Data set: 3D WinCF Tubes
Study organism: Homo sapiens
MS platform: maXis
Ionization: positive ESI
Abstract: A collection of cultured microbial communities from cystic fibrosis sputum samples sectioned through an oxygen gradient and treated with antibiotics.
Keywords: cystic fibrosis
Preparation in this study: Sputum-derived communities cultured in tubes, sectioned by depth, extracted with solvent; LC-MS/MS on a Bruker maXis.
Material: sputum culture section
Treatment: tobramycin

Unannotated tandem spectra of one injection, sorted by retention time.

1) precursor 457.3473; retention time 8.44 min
peak 144.0767 21; peak 168.0772 15; peak 215.1072 15; peak 264.2657 15; peak 292.2434 14; peak 326.3030 21; peak 376.3277 15; peak 382.3483 19; peak 438.3293 23; peak 457.3515 100

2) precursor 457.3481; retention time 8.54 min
peak 149.1250 9; peak 151.1467 9; peak 152.1014 10; peak 156.1340 9; peak 168.0763 15; peak 174.1456 9; peak 184.1601 9; peak 201.0858 10; peak 438.3535 12; peak 457.3474 100

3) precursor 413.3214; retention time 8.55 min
peak 48.9093 14; peak 84.0342 13; peak 105.0075 17; peak 153.0501 83; peak 163.0145 13; peak 184.0726 14; peak 186.0751 13; peak 227.1286 13; peak 312.2832 17; peak 413.3220 100

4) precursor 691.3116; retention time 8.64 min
peak 76.9722 9; peak 127.1396 8; peak 184.0710 100; peak 186.0751 7; peak 237.2179 8; peak 252.2623 7; peak 376.3217 8; peak 393.1521 8; peak 496.6020 7; peak 691.3082 26

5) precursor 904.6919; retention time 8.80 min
peak 115.1084 54; peak 173.1502 100; peak 231.1901 41; peak 242.2805 20; peak 283.0161 20; peak 627.5314 22; peak 627.5740 29; peak 628.5274 21; peak 756.5494 32; peak 904.6962 49

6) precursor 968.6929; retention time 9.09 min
peak 115.1056 29; peak 116.1124 19; peak 184.0696 34; peak 231.1991 21; peak 479.3498 18; peak 575.5081 23; peak 782.5486 29; peak 783.5564 20; peak 821.3914 18; peak 968.6873 100

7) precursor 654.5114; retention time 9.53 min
peak 101.0687 10; peak 171.1029 11; peak 224.1249 12; peak 255.1188 10; peak 264.2692 17; peak 300.7189 10; peak 311.2925 100; peak 312.2946 44; peak 315.0333 10; peak 591.7933 12

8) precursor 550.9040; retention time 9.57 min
peak 115.1089 17; peak 117.0840 21; peak 173.1503 52; peak 185.1331 22; peak 231.1909 34; peak 264.2664 24; peak 289.2343 26; peak 378.1976 19; peak 411.3867 30; peak 549.3417 100

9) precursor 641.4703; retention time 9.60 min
peak 234.1475 59; peak 256.1295 29; peak 262.1418 43; peak 274.1393 44; peak 278.1329 30; peak 280.1519 100; peak 292.1523 28; peak 320.1467 86; peak 477.3135 27; peak 584.3912 47

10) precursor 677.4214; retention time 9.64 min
peak 279.0846 15; peak 495.2639 18; peak 505.2783 19; peak 551.3298 28; peak 607.3900 20; peak 617.4012 26; peak 618.4029 11; peak 663.4545 11; peak 675.4606 10; peak 677.4222 100

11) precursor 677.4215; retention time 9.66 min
peak 279.0801 19; peak 505.2759 12; peak 551.3280 24; peak 607.3838 32; peak 608.3907 15; peak 617.3994 44; peak 663.4535 17; peak 674.4565 13; peak 674.4867 14; peak 677.4235 100

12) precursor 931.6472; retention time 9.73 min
peak 153.0495 7; peak 184.0685 10; peak 191.0930 5; peak 279.1069 6; peak 319.1751 6; peak 474.3460 6; peak 475.2150 5; peak 477.3186 100; peak 478.3228 41; peak 479.3270 15

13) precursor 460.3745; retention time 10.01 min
peak 108.0761 17; peak 109.0987 19; peak 125.0569 15; peak 161.0434 15; peak 188.0574 14; peak 230.1708 13; peak 321.8834 14; peak 418.3277 71; peak 419.3295 21; peak 460.3736 100

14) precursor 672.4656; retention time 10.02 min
peak 235.0959 27; peak 237.0744 32; peak 239.0871 33; peak 251.0900 29; peak 261.0735 59; peak 279.0832 100; peak 280.0836 26; peak 297.0988 61; peak 353.1539 47; peak 672.4612 41

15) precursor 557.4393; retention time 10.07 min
peak 122.0696 10; peak 123.0379 10; peak 181.0794 16; peak 248.8679 10; peak 268.2584 9; peak 280.2565 11; peak 293.0946 10; peak 348.3358 10; peak 555.5718 9; peak 557.4395 100

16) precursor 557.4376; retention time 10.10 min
peak 99.1176 8; peak 120.0809 9; peak 135.1111 16; peak 175.1284 9; peak 183.1044 7; peak 227.2368 8; peak 259.1802 10; peak 263.1865 11; peak 495.3588 10; peak 557.4394 100

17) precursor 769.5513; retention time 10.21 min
peak 101.0678 35; peak 164.0056 45; peak 184.0708 100; peak 334.1615 67; peak 341.3006 26; peak 352.1735 50; peak 408.2341 27; peak 625.5153 27; peak 627.5386 49; peak 628.5367 26

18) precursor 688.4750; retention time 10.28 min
peak 251.0884 93; peak 252.0928 21; peak 269.1002 60; peak 308.1477 27; peak 325.1633 42; peak 516.3256 21; peak 628.4548 30; peak 631.4169 21; peak 686.4566 32; peak 688.4751 100

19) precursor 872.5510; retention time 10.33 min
peak 101.0670 11; peak 175.1498 12; peak 184.0699 14; peak 267.9981 18; peak 268.0208 11; peak 302.1416 13; peak 335.1397 11; peak 812.5287 31; peak 813.5430 14; peak 872.5465 100

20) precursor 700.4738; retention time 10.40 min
peak 184.0702 100; peak 185.0724 4; peak 320.1491 10; peak 321.1483 5; peak 640.4577 4; peak 700.4717 31

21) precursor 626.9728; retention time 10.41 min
peak 115.1097 32; peak 117.0868 26; peak 173.1492 100; peak 225.0717 19; peak 231.1950 24; peak 232.2030 16; peak 233.1735 26; peak 239.0538 45; peak 311.2329 15; peak 487.3122 14

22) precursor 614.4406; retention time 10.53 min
peak 175.0669 3; peak 205.1369 4; peak 239.0873 4; peak 276.1128 3; peak 390.1919 14; peak 502.3143 34; peak 502.3815 4; peak 503.3136 15; peak 542.1421 3; peak 614.4393 100

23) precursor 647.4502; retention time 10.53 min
peak 252.2644 9; peak 264.2688 20; peak 265.2698 8; peak 282.2714 11; peak 335.2158 6; peak 423.1964 10; peak 535.3235 17; peak 536.3207 11; peak 614.5004 8; peak 647.4496 100

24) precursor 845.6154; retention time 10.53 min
peak 99.0425 17; peak 111.0763 20; peak 157.0986 17; peak 184.0695 33; peak 279.0834 23; peak 297.0949 40; peak 721.4880 21; peak 780.5555 33; peak 798.4967 17; peak 845.6115 100

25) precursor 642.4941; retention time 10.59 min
peak 149.1325 21; peak 153.0492 22; peak 181.0475 38; peak 207.0659 25; peak 209.0770 24; peak 253.0685 100; peak 254.0719 32; peak 271.1230 20; peak 313.2694 30; peak 640.4407 26

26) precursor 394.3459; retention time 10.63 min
peak 132.9938 8; peak 134.0923 18; peak 135.0960 15; peak 137.0804 7; peak 172.0850 9; peak 184.0717 7; peak 282.2147 12; peak 322.2522 12; peak 392.2395 8; peak 394.3473 100

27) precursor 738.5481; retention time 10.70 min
peak 149.0959 4; peak 164.0033 4; peak 184.0695 25; peak 185.0723 5; peak 313.2765 3; peak 330.2726 3; peak 577.5135 4; peak 599.4982 11; peak 735.0068 3; peak 738.5458 100

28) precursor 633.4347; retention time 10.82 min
peak 168.0354 16; peak 264.2583 20; peak 269.1335 16; peak 282.2696 17; peak 338.0093 15; peak 466.8670 15; peak 521.3027 19; peak 522.3108 24; peak 631.4854 18; peak 633.4329 100

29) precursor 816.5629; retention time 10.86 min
peak 184.0706 100; peak 264.2666 29; peak 283.1125 16; peak 320.1437 14; peak 323.1129 44; peak 362.1628 14; peak 616.6085 15; peak 634.6044 24; peak 814.5427 22; peak 816.5632 77

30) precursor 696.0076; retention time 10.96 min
peak 173.1494 100; peak 174.1509 23; peak 185.1303 66; peak 214.1499 52; peak 231.1945 47; peak 233.1774 25; peak 243.1752 23; peak 251.1775 22; peak 289.2339 26; peak 291.2116 22

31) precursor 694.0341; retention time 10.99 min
peak 115.1082 19; peak 173.1515 100; peak 185.1303 37; peak 214.1531 27; peak 231.1941 33; peak 233.1734 21; peak 243.1706 25; peak 272.1968 13; peak 289.2346 16; peak 347.2772 15

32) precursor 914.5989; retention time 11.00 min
peak 256.1017 16; peak 277.1484 17; peak 297.0939 17; peak 351.1114 20; peak 407.1596 19; peak 438.2496 16; peak 448.2101 16; peak 911.7537 17; peak 912.6267 19; peak 914.6039 100

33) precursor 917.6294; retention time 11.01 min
peak 90.9832 17; peak 186.0790 17; peak 312.1095 18; peak 381.1551 30; peak 419.1771 17; peak 479.1474 18; peak 913.6650 18; peak 914.6086 50; peak 915.6033 44; peak 917.6332 100

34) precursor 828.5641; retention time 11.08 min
peak 184.0717 13; peak 295.1184 28; peak 334.1608 17; peak 335.1613 11; peak 464.2985 12; peak 630.6273 11; peak 768.5357 17; peak 824.5868 11; peak 826.6096 12; peak 828.5640 100

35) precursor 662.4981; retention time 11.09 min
peak 93.0659 15; peak 130.0942 13; peak 147.1140 13; peak 252.2662 13; peak 264.2638 27; peak 283.2654 13; peak 448.3015 17; peak 550.3755 28; peak 660.6370 14; peak 662.5001 100

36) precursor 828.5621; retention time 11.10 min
peak 295.1178 28; peak 334.1629 34; peak 352.1754 41; peak 477.3231 23; peak 645.4925 18; peak 656.4103 16; peak 762.5046 16; peak 769.5464 19; peak 826.6115 19; peak 828.5595 100

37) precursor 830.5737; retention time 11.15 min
peak 146.9780 10; peak 184.0677 15; peak 295.1141 23; peak 334.1629 17; peak 353.1725 9; peak 355.1330 9; peak 769.4889 15; peak 771.5718 9; peak 828.5547 40; peak 830.5726 100

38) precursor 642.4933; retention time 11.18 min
peak 163.0726 30; peak 181.0455 54; peak 182.0517 18; peak 191.0678 16; peak 207.0625 21; peak 209.0780 34; peak 213.0729 98; peak 235.0566 36; peak 253.0683 100; peak 254.0697 22

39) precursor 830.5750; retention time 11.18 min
peak 184.0683 7; peak 258.1670 7; peak 295.1147 13; peak 334.1607 8; peak 630.6140 8; peak 645.4663 8; peak 762.4924 7; peak 771.5547 8; peak 828.5612 43; peak 830.5779 100

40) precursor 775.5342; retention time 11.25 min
peak 146.9776 19; peak 184.0702 41; peak 270.0970 17; peak 307.1125 24; peak 597.4863 15; peak 646.4016 17; peak 663.4062 17; peak 688.6201 16; peak 771.6187 14; peak 775.5337 100

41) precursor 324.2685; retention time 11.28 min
peak 98.0023 13; peak 99.0106 18; peak 100.0142 15; peak 112.0176 21; peak 155.0627 12; peak 182.0940 12; peak 188.0845 14; peak 196.1270 13; peak 268.1077 14; peak 324.2710 100

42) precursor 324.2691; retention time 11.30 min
peak 98.0043 11; peak 99.0108 8; peak 103.0489 8; peak 112.0182 8; peak 121.0019 9; peak 126.0392 10; peak 151.0661 11; peak 180.0584 8; peak 191.0956 11; peak 324.2688 100

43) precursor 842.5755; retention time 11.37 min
peak 217.1094 12; peak 309.2663 11; peak 346.1617 40; peak 347.1731 13; peak 364.1752 37; peak 780.5585 15; peak 782.5798 15; peak 783.5529 14; peak 840.6456 20; peak 842.5760 100

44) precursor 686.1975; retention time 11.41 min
peak 225.0382 52; peak 225.0747 47; peak 341.0119 56; peak 342.0201 46; peak 355.0675 60; peak 359.0225 44; peak 360.0297 44; peak 429.0852 100; peak 430.0864 52; peak 619.5259 45

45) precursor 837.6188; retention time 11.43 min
peak 295.1102 13; peak 319.1698 11; peak 346.1628 100; peak 347.1665 21; peak 364.1755 75; peak 365.1783 21; peak 476.3060 21; peak 477.3058 12; peak 782.5498 10; peak 835.5721 12

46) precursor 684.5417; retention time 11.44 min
peak 149.0407 51; peak 221.0810 57; peak 225.0428 50; peak 225.0739 57; peak 239.0956 44; peak 341.0154 71; peak 355.0696 83; peak 359.0274 100; peak 429.0867 57; peak 431.0877 39

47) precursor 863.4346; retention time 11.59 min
peak 119.0814 30; peak 125.0725 12; peak 177.1413 10; peak 352.0996 10; peak 415.2016 14; peak 427.2499 10; peak 428.2616 11; peak 430.2574 13; peak 861.6165 11; peak 863.4371 100

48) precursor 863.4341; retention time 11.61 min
peak 119.0816 27; peak 120.0813 10; peak 281.1388 10; peak 321.1446 7; peak 417.2181 8; peak 427.2407 13; peak 428.2482 10; peak 429.2481 16; peak 861.5829 10; peak 863.4337 100

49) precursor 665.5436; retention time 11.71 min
peak 111.1408 16; peak 135.0784 26; peak 174.1264 27; peak 204.1344 44; peak 264.2674 44; peak 276.1210 100; peak 294.1275 27; peak 384.3804 17; peak 662.4739 19; peak 663.4580 19

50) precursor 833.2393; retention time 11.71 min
peak 207.0283 36; peak 281.0442 36; peak 296.0970 27; peak 299.0589 43; peak 355.0714 100; peak 356.0727 32; peak 357.0672 48; peak 361.0216 31; peak 415.0311 47; peak 831.5905 38

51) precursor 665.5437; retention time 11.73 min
peak 174.1257 13; peak 204.1343 60; peak 204.1673 13; peak 248.1216 23; peak 264.2656 14; peak 265.2616 12; peak 276.1206 100; peak 277.1274 29; peak 294.1319 25; peak 663.4249 11

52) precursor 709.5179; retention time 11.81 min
peak 124.0830 100; peak 125.0698 14; peak 125.0847 22; peak 127.0885 14; peak 184.8196 13; peak 474.2977 16; peak 530.3804 15; peak 586.4355 24; peak 706.5285 17; peak 707.5264 20

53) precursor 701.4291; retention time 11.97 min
peak 104.1030 8; peak 133.0806 8; peak 184.0704 47; peak 229.0142 8; peak 576.4788 11; peak 645.3690 100; peak 645.4418 8; peak 646.3707 20; peak 646.4549 8; peak 647.3796 12

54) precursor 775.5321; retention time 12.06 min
peak 149.0449 11; peak 184.0692 23; peak 185.0712 18; peak 221.0786 12; peak 267.0861 21; peak 285.0929 28; peak 341.1562 11; peak 605.3930 11; peak 773.5715 11; peak 775.5338 100

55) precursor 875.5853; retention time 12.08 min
peak 305.1787 14; peak 323.1049 35; peak 324.1152 14; peak 420.1846 15; peak 808.5877 17; peak 810.6009 14; peak 872.6160 42; peak 873.6280 39; peak 873.7148 17; peak 875.5826 100

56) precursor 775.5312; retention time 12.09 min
peak 101.0707 19; peak 117.0835 15; peak 184.0702 30; peak 267.0855 19; peak 285.1021 14; peak 339.1869 15; peak 575.4219 14; peak 597.4767 16; peak 773.6005 17; peak 775.5339 100

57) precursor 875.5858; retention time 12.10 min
peak 101.0658 15; peak 177.1070 14; peak 204.1194 14; peak 231.1068 14; peak 323.1129 23; peak 325.1186 24; peak 808.5881 15; peak 872.6169 40; peak 873.6247 36; peak 875.5853 100

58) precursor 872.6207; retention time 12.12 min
peak 305.1018 30; peak 323.1098 96; peak 324.1219 30; peak 325.1375 24; peak 341.1193 32; peak 379.1628 24; peak 763.4794 26; peak 808.5680 27; peak 870.5983 33; peak 872.6179 100

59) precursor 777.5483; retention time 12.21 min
peak 146.9820 22; peak 162.0108 18; peak 184.0697 40; peak 264.2644 26; peak 267.0820 24; peak 597.4820 43; peak 721.4699 41; peak 722.4762 19; peak 775.5321 48; peak 777.5411 100

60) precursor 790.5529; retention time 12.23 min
peak 124.0813 16; peak 124.9950 11; peak 184.0703 100; peak 603.5213 10; peak 627.5460 11; peak 649.5178 17; peak 748.4969 12; peak 787.5966 12; peak 788.6178 11; peak 790.5533 33

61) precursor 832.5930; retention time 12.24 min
peak 80.9451 43; peak 184.0723 63; peak 265.2682 44; peak 299.0601 55; peak 357.0718 40; peak 650.5078 62; peak 748.4734 39; peak 773.5340 46; peak 830.6102 40; peak 832.6010 100

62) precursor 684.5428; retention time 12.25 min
peak 149.0542 52; peak 160.0589 22; peak 221.0472 31; peak 222.0479 22; peak 239.0529 100; peak 240.0544 31; peak 257.0640 40; peak 295.1185 28; peak 313.1297 22; peak 315.1468 20

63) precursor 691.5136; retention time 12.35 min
peak 118.0898 6; peak 573.3897 5; peak 577.3745 17; peak 577.4288 6; peak 578.3768 8; peak 579.3812 9; peak 635.4515 5; peak 688.6759 11; peak 689.4935 47; peak 691.5173 100

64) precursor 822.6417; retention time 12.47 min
peak 60.9363 12; peak 115.0713 12; peak 146.9867 16; peak 167.9785 12; peak 184.0712 13; peak 204.1221 12; peak 786.0336 14; peak 786.0782 14; peak 819.6299 15; peak 822.6411 100

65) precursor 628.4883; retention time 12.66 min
peak 318.7956 5; peak 323.9845 4; peak 494.5057 4; peak 558.4963 4; peak 560.5031 100; peak 560.5818 8; peak 561.5035 41; peak 561.5735 7; peak 562.5031 15; peak 565.5182 5

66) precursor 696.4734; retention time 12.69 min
peak 87.0422 7; peak 153.0550 4; peak 181.0488 5; peak 184.0701 6; peak 235.0568 6; peak 253.0660 10; peak 560.5007 100; peak 561.5034 37; peak 562.5095 11; peak 694.6217 11

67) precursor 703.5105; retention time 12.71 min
peak 89.0550 5; peak 184.0703 32; peak 394.9006 5; peak 560.5010 7; peak 587.9205 5; peak 591.3869 12; peak 592.3895 8; peak 639.4819 7; peak 700.5490 6; peak 703.5106 100

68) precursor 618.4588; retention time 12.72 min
peak 80.9449 16; peak 82.9433 12; peak 123.0376 15; peak 184.8840 13; peak 233.0177 13; peak 264.2645 17; peak 560.5005 100; peak 561.1529 13; peak 561.5067 73; peak 616.5756 14

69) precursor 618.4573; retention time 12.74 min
peak 132.9935 17; peak 158.9588 20; peak 221.1379 19; peak 264.2614 19; peak 387.3797 18; peak 471.3573 18; peak 475.3191 20; peak 489.8919 17; peak 560.5026 100; peak 561.4991 86

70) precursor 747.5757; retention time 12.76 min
peak 184.0682 34; peak 259.1906 13; peak 340.2875 12; peak 560.4910 15; peak 603.5330 23; peak 605.5516 31; peak 606.5485 13; peak 635.4516 12; peak 745.5588 30; peak 747.5754 100

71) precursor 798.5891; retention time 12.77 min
peak 118.0898 19; peak 264.2668 39; peak 310.1303 19; peak 349.1493 32; peak 423.2238 20; peak 560.4970 65; peak 561.5051 23; peak 620.6021 21; peak 796.7242 27; peak 798.5854 100

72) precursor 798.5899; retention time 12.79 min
peak 99.0409 17; peak 182.0523 16; peak 252.2609 28; peak 253.0762 19; peak 424.2230 19; peak 560.5079 64; peak 561.5071 24; peak 602.4104 20; peak 602.5898 23; peak 798.5902 100

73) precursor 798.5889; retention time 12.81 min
peak 117.0594 16; peak 121.0702 15; peak 184.0719 25; peak 253.0674 22; peak 258.0013 14; peak 264.2685 22; peak 265.2696 18; peak 348.1447 14; peak 560.5059 21; peak 798.5850 100

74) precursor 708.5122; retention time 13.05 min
peak 184.0715 16; peak 495.2669 60; peak 496.2693 30; peak 551.3279 100; peak 552.3300 38; peak 607.3893 96; peak 608.3957 58; peak 663.4541 98; peak 664.4556 48; peak 665.4723 13

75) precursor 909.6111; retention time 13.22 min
peak 124.0821 43; peak 125.0871 10; peak 206.1331 10; peak 226.9508 6; peak 247.1639 100; peak 248.1643 16; peak 283.0175 23; peak 286.9872 10; peak 780.5513 6; peak 907.5435 8
